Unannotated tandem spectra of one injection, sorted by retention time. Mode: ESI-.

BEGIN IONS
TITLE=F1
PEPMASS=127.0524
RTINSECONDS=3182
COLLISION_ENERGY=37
126.9053 100
END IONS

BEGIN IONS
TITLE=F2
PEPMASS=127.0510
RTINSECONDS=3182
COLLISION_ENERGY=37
126.9053 100
127.0492 1
END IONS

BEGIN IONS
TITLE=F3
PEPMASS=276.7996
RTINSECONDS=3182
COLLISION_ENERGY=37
50.5377 7
58.7519 6
107.4935 6
126.9052 100
181.5674 7
187.0361 7
233.3086 6
247.5976 7
276.8002 93
END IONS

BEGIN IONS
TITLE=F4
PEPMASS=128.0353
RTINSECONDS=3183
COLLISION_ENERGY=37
65.6702 21
67.6602 17
72.3818 18
72.3852 33
75.1172 16
76.8053 17
93.6546 16
124.7755 18
128.0356 100
END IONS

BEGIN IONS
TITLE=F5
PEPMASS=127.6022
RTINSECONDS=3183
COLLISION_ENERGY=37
50.2413 40
52.4184 37
56.6697 45
57.3740 37
60.7877 42
62.4459 37
69.3989 38
69.6365 41
71.8405 100
73.5201 41
75.7333 39
92.6408 39
106.3795 38
114.7920 44
END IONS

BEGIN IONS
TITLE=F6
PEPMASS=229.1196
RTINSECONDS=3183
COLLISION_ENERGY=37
67.9535 70
101.9242 88
156.1653 70
229.1209 100
END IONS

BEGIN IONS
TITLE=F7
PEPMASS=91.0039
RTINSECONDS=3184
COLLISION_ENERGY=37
52.4878 83
53.0712 90
58.6564 71
62.3898 81
66.0036 90
72.2934 100
72.3576 82
END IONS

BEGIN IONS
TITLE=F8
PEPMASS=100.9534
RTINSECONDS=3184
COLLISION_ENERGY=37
84.9514 100
END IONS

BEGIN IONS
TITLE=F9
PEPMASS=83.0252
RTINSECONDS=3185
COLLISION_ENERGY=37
54.2762 4
72.2668 8
83.0252 100
END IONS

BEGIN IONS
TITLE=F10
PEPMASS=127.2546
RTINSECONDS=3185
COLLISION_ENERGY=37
126.9053 100
127.0493 1
END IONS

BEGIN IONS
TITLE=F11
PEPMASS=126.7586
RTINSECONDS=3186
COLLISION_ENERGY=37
126.9053 100
127.0484 1
END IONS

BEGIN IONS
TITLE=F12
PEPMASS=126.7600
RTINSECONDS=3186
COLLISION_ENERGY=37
126.9053 100
127.0493 1
END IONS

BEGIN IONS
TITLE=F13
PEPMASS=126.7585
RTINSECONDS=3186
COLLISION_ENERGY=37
126.9053 100
END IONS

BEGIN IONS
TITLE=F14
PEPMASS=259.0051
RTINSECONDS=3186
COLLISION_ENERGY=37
75.0089 100
112.9861 29
165.0007 15
182.9901 20
END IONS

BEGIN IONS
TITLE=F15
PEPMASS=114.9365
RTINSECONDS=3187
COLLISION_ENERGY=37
53.6410 2
71.2344 8
96.2759 2
96.2823 2
114.9365 100
END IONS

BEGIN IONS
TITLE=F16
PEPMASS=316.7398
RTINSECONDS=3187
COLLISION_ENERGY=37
126.9052 29
220.2635 2
316.7401 100
END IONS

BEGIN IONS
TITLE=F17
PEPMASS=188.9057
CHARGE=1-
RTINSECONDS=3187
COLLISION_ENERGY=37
54.3092 100
69.3214 88
72.4465 98
80.5691 84
85.3376 91
87.6540 96
88.3239 96
137.7255 97
164.9846 84
END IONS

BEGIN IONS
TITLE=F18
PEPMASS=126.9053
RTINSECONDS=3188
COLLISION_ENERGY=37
126.9053 100
END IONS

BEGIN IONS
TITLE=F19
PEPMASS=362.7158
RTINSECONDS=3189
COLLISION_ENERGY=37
52.1808 4
59.9752 6
65.5186 5
72.4010 10
126.9054 79
318.6423 5
362.7162 100
END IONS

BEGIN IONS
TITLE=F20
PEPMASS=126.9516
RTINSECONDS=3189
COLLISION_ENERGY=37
126.9054 100
127.0488 1
END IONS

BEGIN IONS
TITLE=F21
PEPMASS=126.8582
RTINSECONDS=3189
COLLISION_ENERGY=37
126.7558 1
126.9053 100
127.0498 1
END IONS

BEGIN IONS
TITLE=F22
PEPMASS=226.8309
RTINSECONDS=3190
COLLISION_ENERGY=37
99.9261 63
224.8258 1
226.8310 100
END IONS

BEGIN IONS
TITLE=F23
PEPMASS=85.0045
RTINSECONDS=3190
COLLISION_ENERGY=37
73.0741 18
85.0046 100
END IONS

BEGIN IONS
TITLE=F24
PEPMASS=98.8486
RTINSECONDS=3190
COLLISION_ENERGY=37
82.9544 100
END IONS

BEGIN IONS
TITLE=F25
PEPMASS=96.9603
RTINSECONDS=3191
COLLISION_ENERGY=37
55.6642 3
59.6898 3
71.0390 21
81.0748 3
96.9603 100
END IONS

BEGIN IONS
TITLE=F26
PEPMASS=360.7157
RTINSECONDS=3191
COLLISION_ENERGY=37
126.9052 83
215.1906 6
291.3118 6
360.7162 100
END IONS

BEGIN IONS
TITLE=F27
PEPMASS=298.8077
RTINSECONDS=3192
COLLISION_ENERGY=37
57.0012 40
65.4326 35
78.6851 38
81.2637 36
98.1551 37
120.3335 34
126.9053 100
234.5194 44
293.6606 38
END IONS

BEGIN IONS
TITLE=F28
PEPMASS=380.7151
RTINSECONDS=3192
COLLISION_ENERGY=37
126.9053 100
380.7157 13
END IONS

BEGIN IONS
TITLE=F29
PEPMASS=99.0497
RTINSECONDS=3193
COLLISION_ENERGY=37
82.9544 100
END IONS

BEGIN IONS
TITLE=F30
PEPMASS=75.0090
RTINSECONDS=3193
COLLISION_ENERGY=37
72.9932 8
75.0089 100
END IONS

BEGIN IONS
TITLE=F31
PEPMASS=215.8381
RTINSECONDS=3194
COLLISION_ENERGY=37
54.0325 2
126.9053 56
155.0112 2
215.8382 100
END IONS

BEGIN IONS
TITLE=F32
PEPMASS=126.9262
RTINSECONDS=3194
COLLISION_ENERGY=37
126.9053 100
127.0497 1
END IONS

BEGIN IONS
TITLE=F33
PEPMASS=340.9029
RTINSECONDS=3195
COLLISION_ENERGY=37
52.8374 6
71.4821 16
71.4860 13
92.0937 7
126.9054 100
168.2460 6
175.7172 7
250.4812 8
END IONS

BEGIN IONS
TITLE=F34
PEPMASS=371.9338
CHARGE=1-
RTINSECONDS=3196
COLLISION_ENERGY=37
126.9053 100
END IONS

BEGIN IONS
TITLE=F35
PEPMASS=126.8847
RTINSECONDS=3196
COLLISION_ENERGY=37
126.9053 100
127.0499 1
END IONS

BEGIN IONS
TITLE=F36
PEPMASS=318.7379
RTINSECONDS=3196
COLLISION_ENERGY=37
74.7388 4
87.0159 4
126.9054 22
131.3172 4
318.7387 100
END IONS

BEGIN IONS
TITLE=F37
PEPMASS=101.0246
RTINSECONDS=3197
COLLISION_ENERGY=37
84.9514 100
END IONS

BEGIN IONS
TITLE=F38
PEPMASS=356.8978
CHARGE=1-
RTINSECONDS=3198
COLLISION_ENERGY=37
126.9053 100
END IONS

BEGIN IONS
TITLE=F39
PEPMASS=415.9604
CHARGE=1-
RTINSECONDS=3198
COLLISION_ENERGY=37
59.6234 1
61.4805 1
64.1381 2
71.5600 2
87.3575 2
126.9053 100
141.3926 2
150.7888 2
350.2737 2
END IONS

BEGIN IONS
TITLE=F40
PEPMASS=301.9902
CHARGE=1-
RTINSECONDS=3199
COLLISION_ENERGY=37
102.0561 3
126.9053 100
174.0775 2
END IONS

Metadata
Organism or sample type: Mus musculus
Instrument: Thermo Q Exactive Plus Orbitrap
Preparation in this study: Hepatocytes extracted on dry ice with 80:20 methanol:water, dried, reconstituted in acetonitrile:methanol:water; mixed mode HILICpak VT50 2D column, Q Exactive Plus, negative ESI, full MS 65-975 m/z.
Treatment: 5 mM glutamine resupply after glutamine-free medium
Material: primary hepatocytes
Time: 60 min after glutamine
Genotype: GLS2 knockout
This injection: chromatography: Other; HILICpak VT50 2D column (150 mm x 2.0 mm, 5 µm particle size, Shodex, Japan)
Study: GLS2KO vs WT mouse hepatocytes
